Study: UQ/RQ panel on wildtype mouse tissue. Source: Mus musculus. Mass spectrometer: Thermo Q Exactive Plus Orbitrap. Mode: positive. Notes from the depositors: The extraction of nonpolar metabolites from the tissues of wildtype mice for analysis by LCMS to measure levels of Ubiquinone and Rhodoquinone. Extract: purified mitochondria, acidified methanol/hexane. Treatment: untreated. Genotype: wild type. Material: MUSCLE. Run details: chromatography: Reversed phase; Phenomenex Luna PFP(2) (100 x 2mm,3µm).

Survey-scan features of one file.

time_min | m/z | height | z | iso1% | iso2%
4.00 | 728.562 | 1.3e5 | 1 | 46 | -
4.00 | 766.549 | 8.8e4 | 1 | 44 | -
4.00 | 702.542 | 6.1e4 | - | - | -
4.00 | 776.567 | 5.7e4 | 1 | 57 | -
4.00 | 836.528 | 5.2e4 | - | - | -
4.01 | 752.553 | 6.0e4 | 1 | 44 | -
4.05 | 752.542 | 6.3e4 | - | - | -
4.06 | 730.571 | 7.0e4 | 1 | 49 | -
4.07 | 675.677 | 2.2e5 | 1 | 46 | -
4.08 | 797.649 | 7.8e4 | - | - | -
4.08 | 702.538 | 6.0e4 | - | - | -
4.09 | 628.197 | 5.5e5 | 1 | 58 | 43
4.09 | 634.455 | 9.8e4 | - | - | -
4.10 | 812.508 | 2.4e5 | 1 | 56 | 19
4.10 | 722.510 | 9.8e4 | 1 | 44 | -
4.10 | 817.462 | 8.5e4 | 1 | 55 | -
4.10 | 840.538 | 8.5e4 | 1 | 56 | -
4.10 | 635.467 | 6.3e4 | - | - | -
4.12 | 648.390 | 6.1e5 | 1 | 42 | 10
4.12 | 676.418 | 1.9e5 | - | - | -
4.12 | 631.361 | 1.7e5 | - | - | -
4.12 | 716.552 | 9.0e4 | 1 | 46 | -
4.12 | 906.561 | 7.7e4 | 1 | 53 | 39
4.13 | 628.502 | 1.1e5 | - | - | -
4.13 | 610.624 | 7.4e4 | 1 | 40 | -
4.13 | 688.521 | 7.1e4 | - | - | -
4.13 | 600.472 | 6.6e4 | - | - | -
4.13 | 658.513 | 6.1e4 | - | - | -
4.14 | 672.525 | 1.2e5 | 1 | 49 | -
4.14 | 642.510 | 8.4e4 | - | - | -
4.15 | 728.585 | 6.2e4 | - | - | -
4.16 | 766.529 | 5.6e4 | - | - | -
4.17 | 632.366 | 6.7e4 | - | - | -
4.17 | 744.584 | 6.0e4 | - | - | -
4.17 | 694.029 | 5.4e4 | - | - | -
4.20 | 700.555 | 7.9e4 | - | - | -
4.21 | 764.562 | 1.0e5 | - | - | -
4.21 | 642.508 | 9.3e4 | - | - | -
4.21 | 612.501 | 7.4e4 | - | - | -
4.21 | 693.545 | 6.2e4 | - | - | -
4.21 | 616.467 | 6.1e4 | - | - | -
4.21 | 751.576 | 6.1e4 | - | - | -
4.21 | 723.047 | 5.4e4 | - | - | -
4.22 | 856.520 | 1.1e5 | 1 | 61 | -
4.22 | 964.630 | 9.2e4 | 1 | 55 | -
4.22 | 619.459 | 8.5e4 | 2 | 59 | -
4.22 | 780.586 | 7.4e4 | - | - | -
4.22 | 809.612 | 5.8e4 | 2 | 59 | -
4.22 | 838.625 | 5.4e4 | - | - | -
4.22 | 665.011 | 5.1e4 | - | - | -
4.23 | 632.395 | 3.6e6 | 1 | 44 | -
4.23 | 615.369 | 2.6e6 | 1 | 43 | -
4.23 | 685.393 | 1.9e5 | 1 | 37 | -
4.23 | 632.987 | 1.6e5 | 1 | 21 | 10
4.23 | 637.347 | 1.5e5 | - | - | -
4.23 | 620.437 | 1.4e5 | - | - | -
4.23 | 653.329 | 1.4e5 | - | - | -
4.23 | 934.572 | 1.2e5 | - | - | -
4.23 | 677.506 | 1.1e5 | 2 | 65 | -
4.23 | 648.481 | 1.0e5 | 2 | 66 | -
4.23 | 678.480 | 1.0e5 | - | - | -
4.23 | 683.404 | 9.5e4 | - | - | -
4.23 | 793.586 | 8.5e4 | 2 | 81 | -
4.23 | 644.500 | 8.5e4 | 1 | 49 | -
4.23 | 773.437 | 8.2e4 | - | - | -
4.23 | 709.503 | 6.9e4 | - | - | -
4.24 | 607.392 | 1.4e6 | 1 | 40 | -
4.24 | 702.215 | 7.4e5 | 1 | 68 | 56
4.24 | 680.478 | 1.9e5 | 1 | 50 | -
4.24 | 706.522 | 1.2e5 | 2 | 70 | -
4.24 | 735.549 | 1.1e5 | 2 | 81 | -
4.24 | 674.517 | 1.0e5 | - | - | -
4.24 | 765.065 | 8.5e4 | 2 | 65 | -
4.24 | 656.532 | 7.0e4 | - | - | -
4.24 | 823.105 | 5.8e4 | 2 | 76 | -
4.24 | 851.625 | 5.1e4 | 2 | 77 | -
4.25 | 690.528 | 3.2e5 | - | - | -
4.25 | 826.690 | 8.1e4 | - | - | -
4.25 | 772.624 | 6.5e4 | - | - | -
4.26 | 603.454 | 1.8e5 | 1 | 33 | -
4.26 | 623.387 | 1.4e5 | - | - | -
4.26 | 665.453 | 7.9e4 | - | - | -
4.26 | 602.433 | 7.6e4 | - | - | -
4.26 | 640.545 | 5.2e4 | 1 | 42 | -
4.28 | 962.632 | 1.6e5 | 1 | 68 | -
4.28 | 822.607 | 7.2e4 | - | - | -
4.28 | 868.682 | 5.3e4 | - | - | -
4.28 | 640.558 | 5.1e4 | - | - | -
4.29 | 603.966 | 1.1e5 | 2 | 54 | -
4.29 | 656.515 | 8.2e4 | 1 | 63 | -
4.29 | 727.434 | 7.8e4 | - | - | -
4.29 | 600.466 | 7.8e4 | - | - | -
4.29 | 749.416 | 6.2e4 | - | - | -
4.31 | 661.510 | 2.6e5 | 2 | 78 | -
4.31 | 729.420 | 1.3e5 | - | - | -
4.31 | 688.523 | 8.1e4 | 1 | 50 | -
4.31 | 608.556 | 7.9e4 | 1 | 58 | -
4.32 | 682.457 | 6.1e5 | - | - | -
4.32 | 710.489 | 4.9e5 | 1 | 48 | -
4.32 | 719.548 | 3.0e5 | 2 | 83 | -
4.32 | 632.484 | 2.2e5 | 1 | 40 | -
4.32 | 687.407 | 1.4e5 | - | - | -
4.32 | 667.439 | 8.5e4 | - | - | -
4.32 | 934.617 | 5.5e4 | - | - | -
4.33 | 619.412 | 1.2e6 | - | - | -
4.33 | 647.421 | 5.0e5 | 1 | 46 | 12
4.33 | 748.569 | 2.8e5 | 2 | 85 | -
4.33 | 636.438 | 2.6e5 | - | - | -
4.33 | 691.029 | 2.2e5 | 2 | 65 | -
4.33 | 778.591 | 1.3e5 | - | - | -
4.33 | 707.467 | 7.8e4 | - | - | -
4.33 | 634.451 | 7.5e4 | 1 | 49 | -
4.34 | 714.466 | 7.4e4 | - | - | -
4.35 | 695.444 | 7.2e5 | - | - | -
4.35 | 712.469 | 5.5e5 | - | - | -
4.35 | 740.499 | 3.6e5 | 1 | 51 | -
4.35 | 717.419 | 2.4e5 | 1 | 58 | 17
4.36 | 679.450 | 7.8e6 | 1 | 47 | 11
4.36 | 724.507 | 2.3e6 | 1 | 48 | -
4.36 | 701.429 | 1.5e6 | 1 | 45 | -
4.36 | 697.478 | 1.3e6 | - | - | -
4.36 | 776.233 | 5.7e5 | 1 | 75 | 64
4.36 | 766.514 | 1.9e5 | 1 | 54 | 33
4.36 | 607.387 | 8.9e4 | - | - | -
4.36 | 717.545 | 6.7e4 | - | - | -
4.37 | 777.590 | 2.5e5 | 2 | 82 | -
4.37 | 806.609 | 2.2e5 | 2 | 82 | -
4.37 | 662.431 | 1.8e5 | - | - | -
4.37 | 835.632 | 1.6e5 | 2 | 78 | -
4.37 | 628.507 | 7.2e4 | - | - | -
4.37 | 627.410 | 5.1e4 | - | - | -
4.37 | 896.716 | 5.0e4 | - | - | -
4.38 | 864.653 | 1.0e5 | 2 | 86 | -
4.38 | 904.631 | 7.2e4 | 1 | 52 | -
4.38 | 606.379 | 6.6e4 | - | - | -
4.38 | 621.435 | 5.1e4 | - | - | -
4.39 | 773.449 | 7.6e4 | - | - | -
4.39 | 893.693 | 6.7e4 | - | - | -
4.39 | 615.480 | 6.1e4 | - | - | -
4.39 | 730.552 | 6.0e4 | 1 | 65 | -
4.39 | 686.397 | 6.0e4 | - | - | -
4.39 | 730.423 | 5.6e4 | - | - | -
4.41 | 697.432 | 9.4e4 | - | - | -
4.42 | 614.473 | 1.3e5 | - | - | -
4.42 | 782.662 | 9.5e4 | - | - | -
4.43 | 627.420 | 1.3e5 | - | - | -
4.43 | 800.667 | 1.0e5 | - | - | -
4.43 | 822.645 | 9.4e4 | 1 | 52 | -
4.43 | 709.512 | 8.2e4 | - | - | -
4.43 | 802.600 | 6.8e4 | - | - | -
4.43 | 643.528 | 5.6e4 | - | - | -
4.43 | 922.704 | 5.4e4 | - | - | -
4.44 | 647.423 | 4.9e6 | 1 | 45 | -
4.44 | 726.485 | 1.1e6 | 1 | 47 | -
4.44 | 703.410 | 6.0e5 | 1 | 43 | -
4.44 | 710.452 | 4.7e5 | 1 | 57 | -
4.44 | 623.387 | 4.1e5 | 1 | 40 | 15
4.44 | 739.474 | 5.9e4 | - | - | -
4.45 | 649.404 | 3.5e6 | 1 | 44 | 10
4.45 | 694.460 | 1.1e6 | 1 | 49 | -
4.45 | 671.384 | 4.7e5 | 1 | 45 | -
4.45 | 722.493 | 3.5e5 | 1 | 53 | -
4.45 | 754.514 | 2.4e5 | - | - | -
4.45 | 698.449 | 1.5e5 | - | - | -
4.45 | 699.422 | 1.2e5 | - | - | -
4.45 | 613.438 | 1.1e5 | - | - | -
4.45 | 750.508 | 7.6e4 | - | - | -
4.45 | 715.403 | 6.0e4 | 1 | 49 | -
4.46 | 666.429 | 3.8e5 | 1 | 45 | -
4.46 | 741.555 | 1.5e5 | - | - | -
4.46 | 752.508 | 9.5e4 | - | - | -
4.46 | 725.461 | 7.9e4 | - | - | -
4.46 | 728.465 | 7.5e4 | - | - | -
4.46 | 614.623 | 6.0e4 | - | - | -
4.46 | 753.500 | 5.3e4 | - | - | -
4.47 | 707.440 | 1.1e5 | - | - | -
4.47 | 838.711 | 5.1e4 | - | - | -
4.47 | 730.412 | 5.0e4 | - | - | -
4.48 | 636.580 | 1.3e5 | 1 | 43 | -
4.49 | 958.590 | 1.4e5 | - | - | -
4.49 | 628.494 | 7.1e4 | - | - | -
4.49 | 636.389 | 6.7e4 | - | - | -
4.50 | 639.383 | 6.8e5 | 1 | 43 | -
4.50 | 850.252 | 5.0e5 | 1 | 83 | 71
4.50 | 810.684 | 1.4e5 | - | - | -
4.51 | 712.470 | 6.5e5 | 1 | 52 | -
4.51 | 738.487 | 5.5e5 | 1 | 53 | -
4.51 | 721.459 | 3.6e5 | - | - | -
4.51 | 740.498 | 2.9e5 | - | - | -
4.51 | 717.425 | 1.8e5 | 1 | 44 | -
4.51 | 766.522 | 1.7e5 | - | - | -
4.51 | 637.399 | 1.7e5 | - | - | -
4.51 | 860.608 | 1.5e5 | 1 | 77 | 40
4.51 | 743.440 | 1.4e5 | 1 | 67 | 23
4.51 | 736.515 | 8.4e4 | - | - | -
4.51 | 821.563 | 6.3e4 | - | - | -
4.51 | 612.518 | 6.0e4 | - | - | -
4.51 | 695.628 | 5.6e4 | - | - | -
4.51 | 864.707 | 5.3e4 | - | - | -
4.52 | 835.588 | 7.6e5 | 1 | 61 | 22
